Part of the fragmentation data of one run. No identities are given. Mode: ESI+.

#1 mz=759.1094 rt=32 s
m=622.028 i=100 / m=121.066 i=36 / m=623.034 i=34 / m=138.093 i=22 / m=346.066 i=13 / m=122.071 i=12 / m=540.816 i=12 / m=285.076 i=11 / m=540.000 i=11 / m=365.979 i=11 / m=677.860 i=11 / m=465.382 i=10 / m=596.537 i=10 / m=602.038 i=10

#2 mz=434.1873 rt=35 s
m=434.189 i=100 / m=201.069 i=24 / m=169.098 i=13 / m=306.135 i=11 / m=257.199 i=7 / m=392.180 i=7 / m=159.058 i=6 / m=374.164 i=5 / m=272.144 i=5 / m=151.086 i=4 / m=112.111 i=4 / m=127.088 i=4 / m=417.168 i=4 / m=203.065 i=4

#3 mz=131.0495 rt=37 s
m=103.053 i=100 / m=131.048 i=15 / m=84.082 i=10 / m=129.039 i=10 / m=77.040 i=10 / m=108.043 i=10 / m=102.962 i=8 / m=118.055 i=8 / m=120.046 i=8 / m=86.094 i=8 / m=122.021 i=7

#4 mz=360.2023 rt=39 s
m=166.087 i=100 / m=120.081 i=85 / m=195.122 i=48 / m=167.091 i=24 / m=133.084 i=15 / m=131.049 i=11 / m=197.134 i=7 / m=89.058 i=7 / m=146.993 i=7 / m=150.086 i=7 / m=201.866 i=6 / m=104.058 i=6 / m=182.086 i=6 / m=121.082 i=6

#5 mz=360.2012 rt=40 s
m=166.086 i=100 / m=195.122 i=53 / m=120.081 i=48 / m=133.083 i=6 / m=196.127 i=5 / m=121.085 i=4 / m=304.059 i=4 / m=116.068 i=3 / m=120.041 i=3 / m=221.073 i=3 / m=167.103 i=3 / m=120.162 i=3 / m=120.014 i=3 / m=151.101 i=3

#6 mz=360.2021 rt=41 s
m=166.087 i=100 / m=195.122 i=59 / m=120.080 i=54 / m=167.089 i=15 / m=133.085 i=7 / m=196.126 i=4 / m=177.108 i=4 / m=89.060 i=4 / m=149.059 i=3 / m=87.949 i=3 / m=129.101 i=3 / m=281.029 i=3 / m=326.124 i=3 / m=331.172 i=3

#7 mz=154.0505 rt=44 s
m=154.052 i=100 / m=107.000 i=10 / m=131.974 i=10 / m=138.055 i=9 / m=107.084 i=7 / m=108.043 i=7 / m=123.001 i=5

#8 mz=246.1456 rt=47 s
m=246.149 i=100 / m=86.095 i=97 / m=229.116 i=95 / m=188.106 i=82 / m=195.055 i=80 / m=166.084 i=78 / m=220.016 i=72 / m=201.118 i=70 / m=200.140 i=67 / m=212.089 i=67 / m=189.048 i=65 / m=191.967 i=65 / m=227.148 i=65 / m=87.055 i=63

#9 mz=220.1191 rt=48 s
m=220.120 i=100 / m=202.110 i=25 / m=133.105 i=21 / m=173.128 i=19 / m=90.057 i=14 / m=142.086 i=13 / m=195.058 i=12 / m=103.074 i=11 / m=177.045 i=10 / m=87.061 i=9 / m=201.128 i=9 / m=189.043 i=8 / m=85.066 i=8 / m=132.099 i=8

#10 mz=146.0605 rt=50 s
m=146.062 i=100 / m=128.052 i=11 / m=125.028 i=6 / m=92.026 i=5 / m=130.091 i=5 / m=144.045 i=5 / m=134.028 i=4 / m=114.975 i=3

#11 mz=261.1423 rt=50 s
m=243.136 i=100 / m=132.103 i=39 / m=242.151 i=23 / m=84.044 i=22 / m=143.119 i=18 / m=197.135 i=12 / m=198.131 i=12 / m=87.100 i=11 / m=236.954 i=11 / m=130.091 i=11 / m=185.133 i=11 / m=100.048 i=10 / m=191.004 i=10 / m=244.145 i=9

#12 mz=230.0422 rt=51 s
m=230.040 i=100 / m=84.080 i=35 / m=130.108 i=34 / m=118.944 i=31 / m=157.044 i=31 / m=190.102 i=30 / m=166.943 i=27 / m=84.960 i=26 / m=89.064 i=24 / m=109.075 i=23 / m=105.065 i=20 / m=129.103 i=19 / m=130.089 i=19 / m=190.873 i=17

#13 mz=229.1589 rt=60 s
m=116.071 i=100 / m=159.979 i=92 / m=165.090 i=74 / m=181.949 i=63 / m=207.014 i=61 / m=212.109 i=61 / m=189.051 i=55 / m=131.975 i=53 / m=209.095 i=53 / m=157.991 i=42

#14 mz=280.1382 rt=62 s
m=136.075 i=100 / m=116.070 i=56 / m=147.045 i=7 / m=147.031 i=7 / m=119.048 i=6 / m=130.066 i=5 / m=88.089 i=5 / m=92.056 i=4 / m=137.078 i=4 / m=136.049 i=4 / m=176.113 i=4 / m=235.147 i=4 / m=264.089 i=3 / m=117.058 i=3

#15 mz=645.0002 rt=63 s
m=114.071 i=100 / m=631.217 i=92 / m=217.968 i=86 / m=276.011 i=86 / m=177.053 i=78 / m=451.036 i=78 / m=338.119 i=72 / m=370.958 i=72 / m=403.990 i=72 / m=544.983 i=72 / m=565.477 i=67 / m=330.909 i=64 / m=427.019 i=64 / m=476.963 i=61

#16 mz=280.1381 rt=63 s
m=136.076 i=100 / m=116.069 i=45 / m=137.082 i=11 / m=218.093 i=7 / m=221.042 i=7 / m=233.117 i=6 / m=262.077 i=6 / m=162.042 i=6 / m=159.055 i=6 / m=120.062 i=5 / m=200.061 i=5 / m=91.053 i=5 / m=179.141 i=5 / m=112.991 i=5

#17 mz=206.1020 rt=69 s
m=188.071 i=100 / m=146.061 i=39 / m=144.082 i=16 / m=159.090 i=10 / m=143.072 i=7 / m=189.073 i=7 / m=130.063 i=7 / m=118.066 i=5 / m=147.060 i=4 / m=105.937 i=3 / m=183.092 i=3 / m=117.072 i=3 / m=163.929 i=3 / m=132.081 i=3

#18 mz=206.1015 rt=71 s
m=188.072 i=100 / m=146.059 i=36 / m=144.080 i=15 / m=159.092 i=14 / m=189.074 i=13 / m=118.065 i=11 / m=132.082 i=6 / m=170.061 i=4 / m=117.056 i=4 / m=142.066 i=3 / m=147.065 i=3 / m=143.075 i=3 / m=160.089 i=3 / m=130.065 i=3

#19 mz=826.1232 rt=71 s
m=622.031 i=100 / m=188.070 i=33 / m=205.098 i=16 / m=351.960 i=10 / m=409.080 i=9 / m=494.003 i=7 / m=290.920 i=7 / m=519.606 i=7 / m=132.081 i=7 / m=617.826 i=7 / m=745.001 i=7 / m=146.059 i=6 / m=189.061 i=6 / m=263.778 i=6

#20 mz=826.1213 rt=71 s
m=622.033 i=100 / m=188.070 i=43 / m=623.037 i=34 / m=205.098 i=24 / m=231.168 i=8 / m=307.971 i=8 / m=354.937 i=8 / m=289.989 i=8 / m=490.492 i=8 / m=516.335 i=8 / m=542.612 i=8 / m=393.968 i=7 / m=232.923 i=7 / m=290.934 i=7

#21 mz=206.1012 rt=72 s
m=188.071 i=100 / m=146.060 i=53 / m=118.067 i=14 / m=144.080 i=11 / m=170.062 i=9 / m=189.075 i=9 / m=159.094 i=8 / m=132.080 i=7 / m=147.062 i=4 / m=143.072 i=4 / m=115.055 i=3 / m=142.065 i=3 / m=206.098 i=3

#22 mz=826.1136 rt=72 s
m=622.030 i=100 / m=205.098 i=49 / m=188.070 i=22 / m=623.027 i=16 / m=247.935 i=8 / m=622.967 i=8 / m=241.940 i=7 / m=353.887 i=7 / m=269.932 i=7 / m=499.170 i=7 / m=529.129 i=7 / m=200.092 i=7 / m=401.970 i=7 / m=305.013 i=6

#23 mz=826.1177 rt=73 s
m=622.031 i=100 / m=188.071 i=35 / m=205.099 i=16 / m=206.100 i=13 / m=146.061 i=12 / m=623.029 i=11 / m=478.002 i=10 / m=540.002 i=8 / m=447.147 i=5 / m=695.450 i=5 / m=644.020 i=5 / m=498.696 i=4 / m=638.149 i=4 / m=144.087 i=4

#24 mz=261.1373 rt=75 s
m=261.134 i=100 / m=243.167 i=22 / m=198.109 i=22 / m=86.097 i=19 / m=132.105 i=12 / m=155.973 i=9 / m=195.027 i=9 / m=222.931 i=9 / m=84.079 i=8 / m=114.064 i=8 / m=235.077 i=8 / m=243.045 i=8 / m=216.129 i=7 / m=247.117 i=7

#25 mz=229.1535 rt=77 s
m=116.072 i=100 / m=229.157 i=100 / m=86.098 i=45 / m=181.950 i=13 / m=206.893 i=10 / m=132.098 i=9 / m=211.165 i=9 / m=100.073 i=8 / m=227.077 i=7 / m=83.085 i=6 / m=183.152 i=6 / m=187.962 i=6 / m=210.982 i=6 / m=182.951 i=6

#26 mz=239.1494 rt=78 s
m=89.059 i=100 / m=133.087 i=89 / m=239.148 i=84 / m=177.107 i=19 / m=191.117 i=14 / m=107.071 i=11 / m=198.126 i=11 / m=186.943 i=9 / m=201.072 i=7 / m=196.922 i=7 / m=196.018 i=6 / m=134.065 i=6 / m=188.077 i=5

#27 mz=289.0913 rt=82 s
m=289.092 i=100 / m=257.034 i=14 / m=114.070 i=13 / m=236.990 i=11 / m=157.122 i=11 / m=207.095 i=10 / m=255.904 i=10 / m=112.079 i=10 / m=159.083 i=10 / m=190.964 i=10 / m=221.064 i=10 / m=271.069 i=9 / m=271.207 i=9 / m=208.058 i=8

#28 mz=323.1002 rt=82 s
m=277.097 i=100 / m=189.045 i=17 / m=207.054 i=16 / m=296.108 i=12 / m=278.103 i=11 / m=295.104 i=10 / m=321.278 i=9 / m=163.029 i=8 / m=127.150 i=8 / m=238.059 i=8 / m=290.006 i=7 / m=263.021 i=7 / m=145.022 i=7 / m=233.072 i=7

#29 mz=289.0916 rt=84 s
m=231.087 i=100 / m=125.086 i=54 / m=231.939 i=42 / m=160.008 i=38 / m=261.067 i=35 / m=144.096 i=34 / m=197.012 i=34 / m=130.096 i=30 / m=176.123 i=28 / m=227.202 i=28 / m=244.139 i=28 / m=259.104 i=28 / m=266.902 i=28 / m=225.064 i=26

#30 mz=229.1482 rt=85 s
m=116.071 i=100 / m=86.095 i=74 / m=204.967 i=20 / m=154.965 i=18 / m=155.106 i=15 / m=214.260 i=14 / m=141.960 i=10 / m=136.935 i=10 / m=181.948 i=9 / m=181.979 i=9 / m=164.938 i=8 / m=135.950 i=7 / m=128.040 i=7 / m=168.103 i=7

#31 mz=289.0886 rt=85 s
m=289.090 i=100 / m=195.052 i=14 / m=144.101 i=10 / m=177.045 i=10 / m=158.968 i=9 / m=226.184 i=8 / m=167.068 i=8 / m=283.872 i=7 / m=207.046 i=7 / m=202.016 i=7 / m=283.040 i=7 / m=266.007 i=6 / m=242.075 i=5

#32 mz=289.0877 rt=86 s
m=289.089 i=100 / m=177.044 i=11 / m=171.114 i=9 / m=262.976 i=8 / m=280.135 i=7 / m=214.992 i=6 / m=196.036 i=5 / m=245.127 i=5 / m=137.011 i=5 / m=231.063 i=5 / m=267.308 i=5 / m=129.128 i=4 / m=244.047 i=4 / m=231.091 i=4

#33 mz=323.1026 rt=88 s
m=277.098 i=100 / m=251.083 i=34 / m=278.099 i=30 / m=207.056 i=24 / m=295.101 i=14 / m=161.013 i=12 / m=114.094 i=12 / m=167.052 i=11 / m=264.099 i=11 / m=120.080 i=10 / m=321.247 i=10 / m=298.067 i=10 / m=85.041 i=10 / m=145.016 i=10

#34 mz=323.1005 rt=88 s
m=277.093 i=100 / m=251.078 i=50 / m=295.110 i=42 / m=189.046 i=30 / m=163.026 i=26 / m=323.104 i=24 / m=261.039 i=22 / m=278.106 i=16 / m=181.039 i=15 / m=225.065 i=12 / m=170.005 i=12 / m=279.979 i=12 / m=189.100 i=11 / m=171.030 i=10

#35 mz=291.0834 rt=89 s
m=289.089 i=100 / m=231.075 i=18 / m=159.072 i=13 / m=248.090 i=11 / m=164.021 i=11 / m=210.074 i=11 / m=279.953 i=11 / m=243.014 i=10 / m=233.080 i=9 / m=280.051 i=9 / m=191.026 i=8 / m=212.091 i=8 / m=219.025 i=8 / m=247.024 i=8

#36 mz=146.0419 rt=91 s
m=133.035 i=100 / m=113.038 i=66 / m=146.044 i=57 / m=104.031 i=49 / m=82.017 i=45 / m=123.965 i=45 / m=135.052 i=31 / m=98.977 i=27

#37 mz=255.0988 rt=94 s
m=239.148 i=100 / m=120.080 i=13 / m=164.075 i=12 / m=104.042 i=11 / m=117.073 i=11 / m=183.109 i=11 / m=237.091 i=10 / m=109.100 i=8 / m=110.073 i=8 / m=133.089 i=8 / m=154.949 i=8 / m=152.104 i=8 / m=166.061 i=7 / m=253.061 i=7

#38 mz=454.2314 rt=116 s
m=213.125 i=100 / m=242.114 i=28 / m=101.072 i=11 / m=214.126 i=10 / m=114.054 i=8 / m=339.170 i=7 / m=116.070 i=6 / m=391.091 i=6 / m=404.031 i=6 / m=241.017 i=5 / m=395.151 i=5 / m=426.017 i=5 / m=341.195 i=5 / m=332.184 i=5

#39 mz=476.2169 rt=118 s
m=236.102 i=100 / m=264.095 i=75 / m=221.068 i=38 / m=379.170 i=37 / m=427.051 i=37 / m=438.207 i=37 / m=407.071 i=36 / m=274.138 i=34 / m=388.982 i=34 / m=473.289 i=34 / m=178.966 i=32 / m=279.099 i=32 / m=237.023 i=31 / m=397.142 i=31

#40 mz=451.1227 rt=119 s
m=451.122 i=100 / m=213.124 i=74 / m=242.110 i=21 / m=101.075 i=21 / m=331.169 i=19 / m=133.085 i=15 / m=332.184 i=13 / m=193.048 i=12 / m=239.078 i=10 / m=321.078 i=10 / m=236.238 i=10 / m=327.004 i=10 / m=195.068 i=9 / m=244.141 i=8

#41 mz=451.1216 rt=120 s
m=451.122 i=100 / m=213.128 i=38 / m=277.100 i=15 / m=341.192 i=13 / m=345.097 i=12 / m=214.117 i=11 / m=449.138 i=11 / m=258.111 i=10 / m=95.060 i=10 / m=182.087 i=10 / m=435.367 i=10 / m=217.043 i=9 / m=86.059 i=9 / m=223.075 i=9

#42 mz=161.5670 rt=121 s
m=139.053 i=100 / m=148.056 i=72 / m=126.042 i=71 / m=145.017 i=66 / m=139.109 i=24 / m=135.052 i=23 / m=141.053 i=19 / m=137.986 i=19 / m=113.034 i=18 / m=95.048 i=17 / m=126.115 i=14 / m=100.987 i=14 / m=146.019 i=12

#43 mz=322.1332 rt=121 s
m=320.142 i=100 / m=322.132 i=17 / m=319.136 i=8 / m=207.055 i=5 / m=262.137 i=5 / m=303.141 i=5 / m=156.073 i=4 / m=251.074 i=4 / m=171.042 i=3 / m=157.067 i=3 / m=133.972 i=3 / m=170.023 i=3 / m=199.049 i=3 / m=174.048 i=3

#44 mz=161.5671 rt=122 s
m=148.059 i=100 / m=126.045 i=64 / m=139.052 i=61 / m=117.041 i=25 / m=122.846 i=25 / m=137.014 i=23 / m=140.057 i=17 / m=145.019 i=16 / m=135.045 i=14 / m=98.965 i=13 / m=141.038 i=13 / m=149.056 i=13 / m=102.921 i=11 / m=119.003 i=10

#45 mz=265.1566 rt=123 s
m=120.082 i=100 / m=265.153 i=38 / m=219.153 i=19 / m=119.091 i=9 / m=210.089 i=6 / m=261.098 i=5 / m=124.111 i=5 / m=127.074 i=5 / m=214.993 i=5 / m=219.004 i=5 / m=120.135 i=4 / m=85.066 i=4 / m=157.080 i=4 / m=246.113 i=4

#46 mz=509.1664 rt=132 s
m=509.168 i=100 / m=254.966 i=6 / m=267.122 i=6 / m=446.932 i=5 / m=400.711 i=5 / m=125.072 i=5 / m=274.035 i=5 / m=315.109 i=4 / m=232.050 i=4 / m=106.049 i=4 / m=449.078 i=4 / m=166.109 i=4 / m=416.048 i=4 / m=492.215 i=4

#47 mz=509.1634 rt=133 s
m=509.164 i=100 / m=379.892 i=14 / m=193.047 i=12 / m=287.151 i=12 / m=319.195 i=11 / m=394.175 i=11 / m=391.098 i=11 / m=221.076 i=10 / m=150.897 i=9 / m=241.103 i=9 / m=378.454 i=9 / m=429.161 i=9 / m=391.182 i=9 / m=177.090 i=9

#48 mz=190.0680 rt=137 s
m=190.069 i=100 / m=161.065 i=20 / m=139.051 i=11 / m=148.060 i=9 / m=126.045 i=8 / m=152.060 i=6 / m=163.028 i=6 / m=146.043 i=4 / m=144.043 i=4 / m=135.046 i=3 / m=167.971 i=3 / m=145.110 i=3 / m=117.039 i=2 / m=161.094 i=2

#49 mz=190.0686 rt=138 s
m=190.068 i=100 / m=161.063 i=17 / m=146.056 i=9 / m=144.044 i=9 / m=139.053 i=8 / m=168.057 i=5 / m=148.055 i=5 / m=173.047 i=4 / m=108.947 i=4 / m=162.068 i=4 / m=163.027 i=4 / m=145.006 i=3 / m=148.033 i=3 / m=162.970 i=3

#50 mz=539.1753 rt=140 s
m=539.174 i=100 / m=419.219 i=8 / m=371.173 i=5 / m=448.146 i=4 / m=219.082 i=3 / m=394.976 i=3 / m=347.170 i=3 / m=431.032 i=3 / m=410.131 i=3 / m=401.437 i=3 / m=437.227 i=3 / m=376.662 i=3 / m=142.091 i=2 / m=156.112 i=2

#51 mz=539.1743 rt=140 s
m=539.173 i=100 / m=419.228 i=12 / m=537.186 i=5 / m=526.255 i=4 / m=439.238 i=4 / m=420.232 i=4 / m=437.239 i=4 / m=349.985 i=3 / m=102.055 i=3 / m=339.139 i=3 / m=178.060 i=3 / m=411.170 i=3 / m=536.139 i=3 / m=438.252 i=3

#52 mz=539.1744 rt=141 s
m=539.175 i=100 / m=419.224 i=17 / m=537.193 i=4 / m=432.268 i=3 / m=437.225 i=3 / m=308.202 i=3 / m=130.074 i=3 / m=343.095 i=3 / m=438.228 i=3 / m=253.149 i=3 / m=252.081 i=2 / m=133.093 i=2 / m=214.072 i=2 / m=255.094 i=2

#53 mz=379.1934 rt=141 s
m=379.194 i=100 / m=347.168 i=12 / m=377.143 i=12 / m=319.148 i=9 / m=231.098 i=9 / m=75.049 i=8 / m=235.102 i=8 / m=301.117 i=8 / m=249.098 i=8 / m=277.084 i=8 / m=368.700 i=7 / m=355.208 i=7 / m=184.109 i=7 / m=227.201 i=6

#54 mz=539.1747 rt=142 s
m=539.174 i=100 / m=271.031 i=40 / m=419.224 i=25 / m=156.013 i=20 / m=273.033 i=9 / m=272.033 i=8 / m=377.141 i=7 / m=537.252 i=5 / m=203.100 i=4 / m=536.226 i=4 / m=357.106 i=4 / m=343.163 i=4 / m=257.028 i=4 / m=308.951 i=4

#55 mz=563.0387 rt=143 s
m=293.013 i=100 / m=294.018 i=15 / m=295.010 i=15 / m=271.030 i=12 / m=363.013 i=6 / m=156.015 i=5 / m=430.664 i=5 / m=311.031 i=4 / m=198.009 i=4 / m=353.176 i=4 / m=437.233 i=3 / m=130.069 i=3 / m=346.000 i=3 / m=368.998 i=3

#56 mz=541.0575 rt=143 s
m=271.033 i=100 / m=156.012 i=57 / m=272.034 i=12 / m=273.030 i=12 / m=539.178 i=8 / m=157.015 i=6 / m=539.255 i=2

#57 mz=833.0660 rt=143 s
m=293.015 i=100 / m=563.043 i=13 / m=294.016 i=12 / m=295.012 i=6 / m=311.026 i=3

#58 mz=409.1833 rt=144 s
m=409.184 i=100 / m=407.187 i=18 / m=233.069 i=2 / m=256.985 i=1 / m=353.060 i=1 / m=120.080 i=1 / m=280.140 i=1 / m=365.968 i=1 / m=187.005 i=1 / m=308.021 i=1 / m=326.212 i=1 / m=234.074 i=1 / m=207.063 i=1 / m=167.080 i=1

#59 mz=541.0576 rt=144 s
m=271.032 i=100 / m=156.012 i=46 / m=272.034 i=14 / m=273.031 i=7 / m=157.012 i=7 / m=108.043 i=4 / m=158.008 i=4 / m=89.058 i=3 / m=249.046 i=2

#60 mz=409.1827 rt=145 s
m=407.189 i=100 / m=409.184 i=48 / m=349.183 i=12 / m=350.188 i=2

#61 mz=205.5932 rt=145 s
m=183.079 i=100 / m=161.065 i=82 / m=163.027 i=30 / m=145.018 i=28 / m=148.057 i=24 / m=139.052 i=22 / m=181.041 i=15 / m=189.047 i=14 / m=126.044 i=12 / m=160.058 i=9 / m=163.063 i=6 / m=100.990 i=6 / m=143.002 i=5 / m=164.033 i=5

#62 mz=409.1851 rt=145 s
m=407.189 i=100 / m=409.186 i=14 / m=349.184 i=13 / m=350.186 i=2

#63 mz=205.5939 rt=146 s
m=161.066 i=100 / m=183.079 i=99 / m=145.019 i=33 / m=181.039 i=17 / m=130.029 i=14 / m=163.028 i=14 / m=148.059 i=11 / m=189.040 i=8 / m=139.053 i=8 / m=126.045 i=7 / m=137.015 i=7 / m=177.024 i=6 / m=100.989 i=6 / m=204.088 i=5

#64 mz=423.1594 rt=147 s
m=421.167 i=100 / m=423.158 i=92 / m=363.165 i=16 / m=421.122 i=4 / m=233.075 i=3 / m=381.118 i=3 / m=365.155 i=3 / m=189.037 i=3 / m=305.155 i=3 / m=321.122 i=3 / m=336.154 i=2 / m=361.084 i=2 / m=335.141 i=2 / m=146.166 i=2

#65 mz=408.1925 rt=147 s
m=408.193 i=100 / m=349.183 i=46 / m=350.187 i=5

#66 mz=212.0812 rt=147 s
m=212.083 i=100 / m=161.064 i=31 / m=183.079 i=16 / m=143.995 i=12 / m=177.089 i=9 / m=141.109 i=9 / m=115.079 i=8 / m=137.136 i=8 / m=195.120 i=8 / m=205.012 i=7 / m=209.055 i=7 / m=207.055 i=7 / m=132.030 i=6 / m=162.006 i=6

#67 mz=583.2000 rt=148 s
m=583.201 i=100 / m=463.247 i=10 / m=481.263 i=6 / m=464.249 i=5 / m=483.270 i=4 / m=243.116 i=3 / m=482.270 i=3 / m=547.023 i=3 / m=352.257 i=3 / m=166.058 i=2 / m=220.101 i=2 / m=497.584 i=2 / m=347.898 i=2 / m=581.220 i=2

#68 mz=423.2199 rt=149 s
m=423.220 i=100 / m=421.172 i=88 / m=363.165 i=16 / m=305.154 i=7 / m=421.231 i=6 / m=391.204 i=5 / m=398.205 i=5 / m=100.120 i=4 / m=233.044 i=4 / m=407.235 i=4 / m=411.062 i=4 / m=120.082 i=4 / m=347.738 i=4 / m=194.965 i=4

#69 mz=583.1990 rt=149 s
m=583.199 i=100 / m=463.252 i=19 / m=483.279 i=7 / m=497.175 i=7 / m=264.108 i=7 / m=564.244 i=6 / m=581.254 i=6 / m=309.009 i=6 / m=449.403 i=6 / m=481.265 i=6 / m=172.130 i=5 / m=243.113 i=5 / m=376.335 i=5 / m=417.221 i=5

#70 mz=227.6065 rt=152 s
m=205.092 i=100 / m=161.067 i=57 / m=207.054 i=49 / m=183.080 i=48 / m=163.029 i=34 / m=189.044 i=19 / m=139.052 i=18 / m=145.018 i=16 / m=181.039 i=13 / m=148.057 i=13 / m=161.014 i=7 / m=225.063 i=7 / m=126.043 i=6 / m=174.074 i=6

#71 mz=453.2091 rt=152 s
m=451.216 i=100 / m=453.211 i=29 / m=393.211 i=12 / m=394.213 i=2

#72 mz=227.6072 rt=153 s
m=205.092 i=100 / m=207.054 i=62 / m=183.078 i=56 / m=161.067 i=44 / m=163.028 i=30 / m=189.044 i=28 / m=139.052 i=25 / m=181.038 i=20 / m=148.058 i=16 / m=145.017 i=15 / m=174.072 i=10 / m=196.088 i=9 / m=206.094 i=9 / m=225.063 i=7

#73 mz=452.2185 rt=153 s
m=452.218 i=100 / m=393.210 i=72 / m=394.211 i=12

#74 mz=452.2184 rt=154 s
m=452.218 i=100 / m=393.210 i=46 / m=394.215 i=10

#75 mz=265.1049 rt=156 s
m=265.102 i=100 / m=172.946 i=11 / m=257.091 i=10 / m=224.918 i=9 / m=193.159 i=9 / m=205.100 i=8 / m=244.014 i=7 / m=154.941 i=6 / m=217.085 i=6 / m=138.069 i=6 / m=260.202 i=6 / m=120.080 i=5

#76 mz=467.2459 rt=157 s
m=467.248 i=100 / m=465.191 i=34 / m=249.116 i=11 / m=368.451 i=8 / m=175.079 i=7 / m=79.056 i=6 / m=355.153 i=6 / m=182.058 i=6 / m=223.011 i=6 / m=255.022 i=6 / m=323.088 i=6 / m=340.163 i=6 / m=350.182 i=6 / m=284.101 i=5

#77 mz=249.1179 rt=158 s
m=249.117 i=100 / m=227.104 i=15 / m=161.066 i=8 / m=207.055 i=7 / m=163.027 i=6 / m=183.079 i=6 / m=205.092 i=6 / m=181.039 i=4 / m=233.071 i=3 / m=145.020 i=2 / m=189.044 i=2 / m=139.052 i=2 / m=218.097 i=2 / m=174.075 i=2

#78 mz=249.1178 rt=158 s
m=249.119 i=100 / m=227.105 i=14 / m=205.093 i=8 / m=207.055 i=7 / m=233.072 i=5 / m=161.065 i=5 / m=183.078 i=4 / m=163.029 i=3 / m=189.043 i=3 / m=181.039 i=3 / m=225.064 i=2 / m=145.017 i=1 / m=174.076 i=1 / m=139.052 i=1

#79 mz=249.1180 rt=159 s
m=249.118 i=100 / m=227.104 i=18 / m=161.066 i=9 / m=207.054 i=8 / m=163.030 i=5 / m=205.094 i=5 / m=183.079 i=4 / m=189.043 i=4 / m=139.051 i=3 / m=174.074 i=3 / m=225.066 i=3 / m=233.070 i=3 / m=181.039 i=2 / m=196.082 i=2

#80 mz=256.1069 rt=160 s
m=256.109 i=100 / m=205.091 i=33 / m=183.078 i=28 / m=139.053 i=28 / m=161.065 i=17 / m=146.046 i=15 / m=203.077 i=14 / m=168.058 i=11 / m=233.070 i=11 / m=207.054 i=10 / m=160.044 i=10 / m=145.017 i=9 / m=174.070 i=9 / m=179.003 i=9

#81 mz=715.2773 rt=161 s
m=715.278 i=100 / m=595.334 i=18 / m=614.337 i=14 / m=613.335 i=12 / m=269.067 i=11 / m=283.120 i=11 / m=482.293 i=10 / m=270.234 i=10 / m=522.074 i=10 / m=712.257 i=10 / m=494.518 i=9 / m=264.102 i=9 / m=473.653 i=9 / m=559.132 i=9

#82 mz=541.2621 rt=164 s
m=541.262 i=100 / m=539.271 i=16 / m=325.175 i=1 / m=195.089 i=1 / m=357.152 i=1 / m=521.278 i=1 / m=352.124 i=1 / m=129.066 i=1 / m=175.111 i=1 / m=183.112 i=1 / m=497.230 i=1 / m=403.085 i=1 / m=432.084 i=1 / m=483.161 i=1

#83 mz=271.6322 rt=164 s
m=249.120 i=100 / m=207.054 i=71 / m=251.081 i=63 / m=163.029 i=48 / m=233.071 i=42 / m=227.106 i=41 / m=161.066 i=33 / m=189.045 i=33 / m=183.079 i=30 / m=205.092 i=22 / m=145.018 i=20 / m=181.039 i=19 / m=196.087 i=19 / m=218.099 i=15

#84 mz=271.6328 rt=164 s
m=249.118 i=100 / m=207.054 i=57 / m=251.082 i=52 / m=227.104 i=31 / m=161.065 i=30 / m=163.029 i=29 / m=189.043 i=24 / m=225.065 i=20 / m=181.038 i=20 / m=233.070 i=19 / m=174.073 i=18 / m=183.079 i=18 / m=205.094 i=16 / m=196.085 i=15

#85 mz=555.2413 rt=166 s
m=555.240 i=100 / m=553.247 i=92 / m=495.243 i=25 / m=437.232 i=11 / m=552.345 i=9 / m=496.236 i=6 / m=397.177 i=6 / m=377.151 i=6 / m=495.185 i=6 / m=142.087 i=5 / m=116.076 i=5 / m=469.302 i=5 / m=553.158 i=5 / m=198.124 i=4

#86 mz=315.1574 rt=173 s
m=315.158 i=100 / m=293.145 i=15 / m=251.082 i=11 / m=233.070 i=9 / m=207.053 i=6 / m=277.097 i=6 / m=240.114 i=5 / m=163.028 i=4 / m=218.099 i=3 / m=271.135 i=3 / m=145.017 i=3 / m=161.067 i=3 / m=120.080 i=3 / m=205.089 i=3

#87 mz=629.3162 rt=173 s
m=629.315 i=100 / m=627.323 i=7 / m=315.156 i=3 / m=316.163 i=2 / m=315.656 i=2 / m=384.095 i=1 / m=483.188 i=1 / m=614.346 i=1 / m=614.173 i=1 / m=413.115 i=1 / m=613.348 i=1 / m=227.069 i=1 / m=148.070 i=1 / m=284.071 i=1

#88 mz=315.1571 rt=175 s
m=315.157 i=100 / m=293.144 i=17 / m=251.080 i=10 / m=207.055 i=8 / m=233.070 i=7 / m=89.059 i=7 / m=277.095 i=6 / m=196.085 i=5 / m=218.098 i=4 / m=240.117 i=4 / m=145.016 i=4 / m=271.130 i=3 / m=189.045 i=3 / m=174.074 i=3

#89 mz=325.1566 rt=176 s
m=164.071 i=100 / m=182.082 i=48 / m=136.077 i=28 / m=325.154 i=24 / m=126.092 i=12 / m=183.083 i=11 / m=165.076 i=11 / m=204.066 i=10 / m=323.148 i=9 / m=147.038 i=6 / m=226.090 i=5 / m=137.079 i=5 / m=183.066 i=5 / m=83.087 i=4

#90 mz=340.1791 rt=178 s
m=340.179 i=100 / m=338.173 i=6 / m=89.061 i=2 / m=338.672 i=2 / m=337.670 i=1 / m=133.087 i=1 / m=316.160 i=1 / m=87.042 i=1 / m=210.118 i=1 / m=233.067 i=1 / m=134.091 i=1 / m=144.076 i=1

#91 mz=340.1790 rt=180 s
m=340.179 i=100 / m=338.173 i=3 / m=144.079 i=3 / m=316.159 i=2 / m=337.670 i=2 / m=166.089 i=1 / m=218.100 i=1 / m=280.146 i=1 / m=89.056 i=1 / m=208.077 i=1 / m=133.086 i=1 / m=315.156 i=1 / m=137.066 i=1 / m=148.061 i=1

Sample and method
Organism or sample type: Homo sapiens
Acquired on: maXis impact HD
Preparation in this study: Fecal swabs extracted with 90% ethanol, sonicated, dried and resuspended. Reverse-phase UHPLC (Kinetex C18) with a Bruker maXis Impact HD qTOF, positive ESI, data-dependent MS/MS, 13 min gradient.
This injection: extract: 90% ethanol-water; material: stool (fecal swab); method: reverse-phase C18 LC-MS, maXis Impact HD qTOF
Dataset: American Gut Phase 1 - Metabolomics
MassIVE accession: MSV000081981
